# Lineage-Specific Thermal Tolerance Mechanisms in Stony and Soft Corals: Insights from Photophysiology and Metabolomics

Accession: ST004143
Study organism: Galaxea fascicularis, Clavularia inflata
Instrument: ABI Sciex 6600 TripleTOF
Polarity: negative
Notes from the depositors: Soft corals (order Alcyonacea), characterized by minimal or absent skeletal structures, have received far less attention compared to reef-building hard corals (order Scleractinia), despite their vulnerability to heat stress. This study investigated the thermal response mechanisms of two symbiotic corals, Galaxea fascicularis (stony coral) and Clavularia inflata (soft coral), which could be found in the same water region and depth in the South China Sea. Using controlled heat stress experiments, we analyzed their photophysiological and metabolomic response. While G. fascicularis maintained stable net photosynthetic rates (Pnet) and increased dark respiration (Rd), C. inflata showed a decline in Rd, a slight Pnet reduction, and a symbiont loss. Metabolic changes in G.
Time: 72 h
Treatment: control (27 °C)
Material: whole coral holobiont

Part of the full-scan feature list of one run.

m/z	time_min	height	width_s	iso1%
1078.019	3.02	7.2e5	5	-
195.041	3.02	6.8e5	21	-
783.007	3.02	6.7e5	17	-
239.068	3.02	6.6e5	3	-
86.001	3.02	6.6e5	7	-
501.286	3.03	1.0e7	3	32
552.310	3.03	4.0e6	3	28
602.302	3.03	3.8e6	3	37
465.299	3.03	2.5e6	11	36
708.234	3.03	1.5e6	5	-
287.054	3.03	1.3e6	15	-
429.297	3.03	1.3e6	3	-
706.237	3.03	1.3e6	4	-
656.245	3.03	1.2e6	4	-
981.345	3.03	8.7e5	15	-
634.311	3.03	8.6e5	3	-
980.679	3.03	7.3e5	19	-
497.660	3.03	7.2e5	12	-
837.340	3.03	7.2e5	9	-
360.095	3.04	1.9e6	3	-
837.507	3.04	9.4e5	7	85
695.999	3.04	9.1e5	9	-
946.010	3.04	9.0e5	17	58
694.668	3.04	8.0e5	20	-
219.081	3.04	7.3e5	4	-
409.986	3.04	6.5e5	17	-
263.044	3.04	6.3e5	5	-
70.946	3.05	4.0e6	23	-
196.062	3.05	1.9e6	9	-
153.032	3.05	1.7e6	4	-
283.039	3.05	1.3e6	3	-
246.955	3.05	1.2e6	3	-
329.483	3.05	1.1e6	16	-
502.375	3.05	9.0e5	3	-
330.481	3.05	8.9e5	17	-
978.681	3.05	8.1e5	9	-
174.041	3.06	1.3e7	3	6
142.973	3.06	3.9e6	22	-
197.973	3.06	1.6e6	22	-
130.051	3.06	1.3e6	3	-
944.013	3.06	9.7e5	11	-
694.002	3.06	7.6e5	5	-
552.368	3.06	7.4e5	3	-
162.839	3.06	6.4e5	9	-
128.010	3.07	3.0e6	11	-
498.991	3.07	9.0e5	9	-
160.842	3.07	6.8e5	16	-
123.056	3.07	6.4e5	130	-
693.336	3.07	6.4e5	16	-
112.999	3.08	9.1e6	12	-
72.943	3.08	3.1e6	22	-
251.079	3.08	2.7e6	5	-
134.865	3.08	2.2e6	16	-
253.047	3.08	1.0e6	3	-
837.007	3.08	9.6e5	3	-
225.052	3.08	7.9e5	3	-
198.041	3.08	7.6e5	11	-
356.983	3.08	6.7e5	22	-
253.029	3.09	4.5e6	3	14
88.004	3.09	3.8e6	13	-
331.115	3.09	3.8e6	4	-
132.868	3.09	3.2e6	15	-
87.973	3.09	1.8e6	22	-
840.004	3.09	7.7e5	19	-
101.024	3.10	1.4e7	3	-
551.244	3.10	7.0e6	4	30
117.019	3.10	2.4e6	2	-
346.024	3.10	2.3e6	3	-
127.015	3.10	1.9e6	52	-
73.029	3.10	1.6e6	5	-
115.040	3.10	1.1e6	34	-
232.971	3.11	9.8e6	3	17
558.238	3.11	7.0e6	3	32
474.344	3.11	6.9e6	3	25
98.025	3.11	4.6e6	34	-
524.336	3.11	4.6e6	3	-
522.274	3.11	4.1e6	3	18
574.216	3.11	4.0e6	3	-
179.032	3.11	2.9e6	3	-
483.310	3.11	2.9e6	10	36
576.212	3.11	2.8e6	3	-
297.040	3.11	2.0e6	3	-
526.333	3.11	1.5e6	3	-
562.233	3.11	1.4e6	3	-
161.036	3.11	1.3e6	3	-
429.154	3.11	1.1e6	5	-
361.125	3.11	1.1e6	3	-
145.015	3.11	8.5e5	7	-
162.031	3.11	7.5e5	10	-
263.031	3.11	7.2e5	11	-
158.939	3.11	7.2e5	25	-
157.015	3.11	6.5e5	6	-
102.020	3.11	6.3e5	11	-
84.021	3.11	6.3e5	9	-
500.278	3.13	8.0e6	3	30
552.310	3.13	3.4e6	3	-
602.302	3.13	2.0e6	3	-
522.260	3.13	1.9e6	4	-
137.011	3.13	1.2e6	3	-
303.233	3.13	1.2e6	7	-
634.164	3.13	1.1e6	3	-
277.120	3.13	1.1e6	3	-
121.052	3.13	8.1e5	186	-
111.031	3.13	6.9e5	7	-
142.026	3.13	6.6e5	23	-
97.004	3.13	6.4e5	8	-
155.911	3.14	9.3e6	3	-
157.908	3.14	8.6e6	3	19
103.015	3.14	5.7e6	5	-
112.015	3.14	5.5e6	73	-
135.895	3.14	3.0e6	11	-
273.939	3.14	2.6e6	3	-
156.912	3.14	2.3e6	5	-
275.936	3.14	2.0e6	3	-
118.965	3.14	2.0e6	52	-
255.233	3.14	1.6e6	34	-
548.381	3.14	1.2e6	3	-
230.997	3.14	1.2e6	6	-
294.974	3.14	1.1e6	2	-
137.892	3.14	9.7e5	6	-
231.018	3.14	9.4e5	3	-
94.005	3.14	8.8e5	65	-
159.845	3.14	8.2e5	5	-
161.842	3.14	7.8e5	5	-
193.000	3.14	6.8e5	36	-
268.948	3.14	6.7e5	4	-
141.895	3.14	6.6e5	20	-
158.871	3.14	6.5e5	5	-
91.030	3.15	1.2e7	6	-
182.930	3.15	2.8e6	3	-
176.981	3.15	2.6e6	15	-
152.937	3.15	2.3e6	5	-
154.934	3.15	2.1e6	5	-
168.914	3.15	2.1e6	5	-
107.036	3.15	2.0e6	185	-
114.020	3.15	1.9e6	316	-
178.927	3.15	1.8e6	3	-
122.000	3.15	1.8e6	107	-
180.924	3.15	1.4e6	4	-
209.082	3.15	1.3e6	4	-
170.911	3.15	1.2e6	5	-
139.897	3.15	1.2e6	17	-
123.902	3.15	1.2e6	14	-
184.927	3.15	1.2e6	3	-
205.946	3.15	1.2e6	3	-
98.036	3.15	9.3e5	185	-
138.031	3.15	8.8e5	56	-
163.840	3.15	7.4e5	3	-
165.837	3.15	6.4e5	4	-
136.892	3.16	7.8e6	11	-
436.284	3.16	2.2e6	3	-
169.834	3.16	1.8e6	11	-
167.837	3.16	1.4e6	5	-
246.990	3.16	1.3e6	3	-
112.923	3.16	1.0e6	14	-
171.832	3.16	1.0e6	6	-
248.987	3.16	8.1e5	3	-
139.051	3.16	7.3e5	140	-
156.931	3.16	6.7e5	6	-
133.041	3.16	6.5e5	166	-
82.041	3.17	5.1e6	6	-
192.959	3.17	2.4e6	16	-
122.036	3.17	2.4e6	163	-
132.900	3.17	1.3e6	10	-
522.393	3.17	1.3e6	3	-
178.978	3.17	1.1e6	15	-
132.057	3.17	9.6e5	97	-
110.961	3.17	7.3e5	4	-
107.025	3.18	1.2e7	3	7
153.067	3.18	2.3e6	7	-
279.970	3.18	2.1e6	3	-
256.946	3.18	9.4e5	3	-
226.972	3.18	8.8e5	3	-
268.929	3.18	7.6e5	3	-
124.004	3.18	7.5e5	3	-
120.962	3.18	6.5e5	45	-
151.015	3.19	1.2e7	3	6
276.995	3.19	3.2e6	3	18
508.378	3.19	2.5e6	4	31
412.985	3.19	2.1e6	3	-
655.519	3.19	2.0e6	4	45
216.987	3.19	1.8e6	4	-
292.973	3.19	1.6e6	4	-
153.869	3.19	1.5e6	8	-
94.030	3.19	1.1e6	6	-
582.414	3.19	1.0e6	3	-
155.866	3.19	9.4e5	7	-
103.015	3.20	4.9e6	67	-
113.036	3.20	3.0e6	72	-
99.020	3.21	1.3e7	9	-
551.383	3.21	1.2e7	3	32
544.354	3.21	7.7e6	3	31
506.362	3.21	2.2e6	3	32
476.351	3.21	1.6e6	3	-
423.288	3.21	1.0e6	4	-
283.264	3.21	7.8e5	30	-
115.051	3.22	3.0e6	164	-
627.488	3.22	2.5e6	3	47
580.399	3.22	2.4e6	3	-
100.004	3.22	2.4e6	73	-
